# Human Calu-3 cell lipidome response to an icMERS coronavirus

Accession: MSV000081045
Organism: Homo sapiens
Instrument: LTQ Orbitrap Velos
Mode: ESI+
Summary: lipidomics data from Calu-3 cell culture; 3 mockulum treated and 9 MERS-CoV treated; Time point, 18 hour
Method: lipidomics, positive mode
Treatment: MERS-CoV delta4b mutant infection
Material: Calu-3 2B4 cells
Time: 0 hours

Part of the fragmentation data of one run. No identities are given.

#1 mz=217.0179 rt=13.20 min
mz	Relative intensity
95.1018	744
147.1350	1327
155.1023	1916
157.0618	9999
158.0179	652
160.0037	399
161.1091	485
173.0726	7621
175.1487	7572
175.9671	4182
181.0016	401
189.1197	2181
198.1898	593
199.2117	3884

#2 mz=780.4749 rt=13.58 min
mz	Relative intensity
390.2796	9999
427.3686	1349
652.4269	1479
696.8597	1604
699.1201	1379
701.3412	1202
712.1615	1158
717.1876	1289
721.3403	2287
728.5817	1044
736.9420	1048
757.8005	1022
763.5515	5288
764.5305	5039

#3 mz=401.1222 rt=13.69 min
mz	Relative intensity
199.1190	1778
200.0871	998
201.0222	942
235.1977	507
299.1573	3784
300.2012	9999
301.1574	3581
311.2988	655
329.1688	598
341.3381	525
343.2700	471
365.3326	344
382.3148	532
383.2849	2480

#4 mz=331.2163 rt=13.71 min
mz	Relative intensity
148.9992	897
219.0757	718
233.2077	598
247.1740	1163
253.0936	1251
255.0996	1198
259.1439	887
273.2238	1085
285.2645	745
287.0486	883
295.1976	9252
303.0760	1132
313.1862	9999
314.3195	1130

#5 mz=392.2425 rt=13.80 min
mz	Relative intensity
223.1087	112
224.1127	108
306.1815	3014
307.1849	9999
308.1879	3208
363.2481	256
392.2454	5509

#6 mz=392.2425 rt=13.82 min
mz	Relative intensity
223.0997	238
224.0871	260
289.1846	363
306.2628	2812
307.2168	9999
308.1526	2641
309.1075	197
363.3010	550
373.3110	153
374.3422	325

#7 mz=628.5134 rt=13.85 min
mz	Relative intensity
377.3584	396
403.4733	202
474.4605	1311
475.4738	185
515.5231	687
516.4958	9999
517.4761	1457
526.4689	229
543.4672	387
544.4405	200
555.6094	195
610.5165	319
611.5008	708
613.6859	406

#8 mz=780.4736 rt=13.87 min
mz	Relative intensity
390.3664	7797
391.3371	5200
515.3202	2109
556.5118	3149
682.3240	3589
695.3375	6869
696.5623	3855
697.6591	3310
723.5574	3908
736.1138	3967
745.0779	2798
762.5663	5224
763.6883	9999
764.3682	2141

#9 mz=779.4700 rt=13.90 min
mz	Relative intensity
350.8347	7403
461.2764	3997
637.5419	3827
681.7054	3448
694.3833	7890
695.1176	4302
718.4022	3271
721.4652	3637
735.9175	7054
736.7363	3963
743.4548	4894
761.6193	9999
762.5247	9132
770.3431	4458

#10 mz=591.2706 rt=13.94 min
mz	Relative intensity
392.3141	438
459.8177	896
472.1515	408
519.3937	1224
531.4055	628
533.3887	435
534.3192	386
552.1984	582
552.9122	857
573.3951	2695
574.3907	9999
575.1122	639
576.5533	730
582.5595	2029

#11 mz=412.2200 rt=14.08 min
mz	Relative intensity
257.0903	389
298.0808	162
313.1532	2171
328.1639	259
355.1511	9999
356.1589	7953
369.2158	489
412.2214	7909

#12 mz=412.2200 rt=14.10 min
mz	Relative intensity
313.1762	931
355.2160	3659
356.1960	9999
369.2435	1451
394.2980	108
